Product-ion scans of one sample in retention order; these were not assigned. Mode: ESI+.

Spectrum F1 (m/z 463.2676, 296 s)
| m/z | rel. int. |
|---|---|
| 463.267 | 7 |
| 446.327 | 3 |
| 304.228 | 4 |
| 291.215 | 33 |
| 290.211 | 100 |
| 273.205 | 3 |
| 272.201 | 11 |
| 125.096 | 4 |

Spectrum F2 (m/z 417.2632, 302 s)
| m/z | rel. int. |
|---|---|
| 417.268 | 100 |
| 189.112 | 8 |
| 181.050 | 18 |
| 167.071 | 27 |
| 147.117 | 8 |
| 145.101 | 7 |
| 125.096 | 22 |
| 121.101 | 8 |
| 109.101 | 14 |
| 107.086 | 20 |
| 105.070 | 8 |
| 97.101 | 18 |
| 95.086 | 18 |
| 93.070 | 7 |
| 83.086 | 15 |
| 81.070 | 15 |
| 67.055 | 7 |
| 55.055 | 7 |

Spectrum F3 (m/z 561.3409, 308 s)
| m/z | rel. int. |
|---|---|
| 561.345 | 100 |
| 488.220 | 7 |
| 447.351 | 6 |
| 149.096 | 7 |
| 137.096 | 6 |
| 133.102 | 6 |
| 125.096 | 13 |
| 123.081 | 7 |
| 109.065 | 9 |
| 107.086 | 14 |
| 95.086 | 12 |
| 86.082 | 6 |
| 83.086 | 10 |
| 83.049 | 7 |
| 81.070 | 12 |
| 70.066 | 7 |
| 67.055 | 6 |
| 59.050 | 9 |

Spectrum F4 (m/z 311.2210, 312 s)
| m/z | rel. int. |
|---|---|
| 311.220 | 68 |
| 293.211 | 100 |
| 275.201 | 51 |
| 209.118 | 29 |
| 163.112 | 59 |
| 125.096 | 46 |
| 121.101 | 30 |
| 109.101 | 37 |
| 107.086 | 41 |
| 99.081 | 32 |
| 97.101 | 41 |
| 95.086 | 40 |
| 95.049 | 34 |
| 93.070 | 29 |
| 83.086 | 44 |
| 81.070 | 48 |
| 67.055 | 36 |
| 55.055 | 35 |

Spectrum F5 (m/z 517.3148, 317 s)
| m/z | rel. int. |
|---|---|
| 517.319 | 100 |
| 504.953 | 5 |
| 474.781 | 5 |
| 457.270 | 5 |
| 345.289 | 7 |
| 209.117 | 6 |
| 158.030 | 4 |
| 145.102 | 5 |
| 141.814 | 4 |
| 125.097 | 6 |
| 123.043 | 5 |
| 107.085 | 9 |
| 99.044 | 4 |
| 95.086 | 10 |
| 93.070 | 4 |
| 89.060 | 6 |
| 79.054 | 4 |
| 67.055 | 5 |

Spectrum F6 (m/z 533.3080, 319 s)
| m/z | rel. int. |
|---|---|
| 533.312 | 100 |
| 468.442 | 7 |
| 275.126 | 10 |
| 211.147 | 8 |
| 184.074 | 10 |
| 149.107 | 7 |
| 133.101 | 10 |
| 125.097 | 8 |
| 121.101 | 9 |
| 119.086 | 10 |
| 109.102 | 15 |
| 107.086 | 10 |
| 104.107 | 10 |
| 99.044 | 10 |
| 95.086 | 8 |
| 93.070 | 8 |
| 81.070 | 9 |
| 71.050 | 8 |

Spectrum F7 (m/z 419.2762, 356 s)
| m/z | rel. int. |
|---|---|
| 419.282 | 100 |
| 379.182 | 6 |
| 159.117 | 6 |
| 149.096 | 8 |
| 149.059 | 7 |
| 135.117 | 7 |
| 121.101 | 9 |
| 119.085 | 7 |
| 109.101 | 8 |
| 107.086 | 8 |
| 97.101 | 10 |
| 95.086 | 11 |
| 89.060 | 11 |
| 83.086 | 11 |
| 81.070 | 7 |
| 71.086 | 6 |
| 69.070 | 10 |
| 57.070 | 7 |

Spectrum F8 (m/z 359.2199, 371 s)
| m/z | rel. int. |
|---|---|
| 359.220 | 100 |
| 340.298 | 1 |
| 183.118 | 1 |
| 121.101 | 1 |
| 118.050 | 2 |
| 109.064 | 1 |
| 107.086 | 2 |
| 95.086 | 2 |
| 93.070 | 1 |
| 69.070 | 2 |
| 55.055 | 1 |

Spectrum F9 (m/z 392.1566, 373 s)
| m/z | rel. int. |
|---|---|
| 388.155 | 9 |
| 387.152 | 100 |
| 369.141 | 13 |
| 351.129 | 5 |
| 278.013 | 4 |

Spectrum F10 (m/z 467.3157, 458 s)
| m/z | rel. int. |
|---|---|
| 467.310 | 90 |
| 450.306 | 7 |
| 449.305 | 100 |
| 243.138 | 20 |
| 233.153 | 44 |
| 215.144 | 12 |
| 205.159 | 8 |
| 147.117 | 7 |
| 131.086 | 9 |
| 119.085 | 10 |
| 109.101 | 21 |
| 95.085 | 12 |
| 89.060 | 32 |
| 85.101 | 10 |
| 81.070 | 12 |
| 71.086 | 25 |
| 67.055 | 10 |
| 57.070 | 19 |

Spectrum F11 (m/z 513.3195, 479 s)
| m/z | rel. int. |
|---|---|
| 513.315 | 100 |
| 427.685 | 4 |
| 353.025 | 3 |
| 181.022 | 4 |
| 107.086 | 4 |
| 95.085 | 3 |
| 93.070 | 4 |
| 81.070 | 4 |
| 71.086 | 3 |
| 60.045 | 4 |
| 57.070 | 6 |

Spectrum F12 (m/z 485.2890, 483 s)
| m/z | rel. int. |
|---|---|
| 485.288 | 100 |
| 474.095 | 2 |
| 443.311 | 2 |
| 244.068 | 2 |
| 135.116 | 2 |
| 132.038 | 2 |
| 81.070 | 3 |
| 57.034 | 2 |

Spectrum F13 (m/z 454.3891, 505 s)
| m/z | rel. int. |
|---|---|
| 454.394 | 100 |
| 436.379 | 31 |
| 424.380 | 9 |
| 418.367 | 13 |
| 282.278 | 15 |
| 203.180 | 8 |
| 189.164 | 10 |
| 172.134 | 9 |
| 171.118 | 9 |
| 121.101 | 8 |
| 109.101 | 29 |
| 107.086 | 10 |
| 95.086 | 34 |
| 83.086 | 9 |
| 81.070 | 12 |
| 69.070 | 10 |
| 67.055 | 11 |
| 57.070 | 11 |

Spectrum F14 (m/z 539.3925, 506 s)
| m/z | rel. int. |
|---|---|
| 539.391 | 100 |
| 181.122 | 6 |
| 163.112 | 6 |
| 135.116 | 8 |
| 133.087 | 7 |
| 111.044 | 6 |
| 109.101 | 7 |
| 95.086 | 8 |
| 89.060 | 12 |
| 85.101 | 7 |
| 81.070 | 7 |
| 71.086 | 13 |
| 61.889 | 5 |
| 57.071 | 20 |
| 53.912 | 5 |

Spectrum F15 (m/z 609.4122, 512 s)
| m/z | rel. int. |
|---|---|
| 609.414 | 100 |
| 592.698 | 7 |
| 133.086 | 9 |
| 109.101 | 6 |
| 89.060 | 11 |
| 85.102 | 7 |
| 83.086 | 9 |
| 71.086 | 13 |
| 57.070 | 10 |

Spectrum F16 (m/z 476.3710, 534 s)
| m/z | rel. int. |
|---|---|
| 476.373 | 100 |
| 421.866 | 5 |
| 323.248 | 5 |
| 251.046 | 6 |
| 221.116 | 4 |
| 215.129 | 5 |
| 133.086 | 5 |
| 95.987 | 4 |
| 89.060 | 10 |
| 64.096 | 3 |
| 59.050 | 5 |

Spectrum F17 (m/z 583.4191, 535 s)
| m/z | rel. int. |
|---|---|
| 583.423 | 100 |
| 181.032 | 5 |
| 159.208 | 4 |
| 134.873 | 5 |
| 94.014 | 4 |
| 71.086 | 5 |
| 69.045 | 11 |
| 57.071 | 5 |
| 55.055 | 5 |

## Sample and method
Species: Homo sapiens
MS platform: Q Exactive
This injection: material: feces; extract: 50% ethanol; method: C18 RP-UHPLC Q Exactive positive; swab type: S3
Dataset: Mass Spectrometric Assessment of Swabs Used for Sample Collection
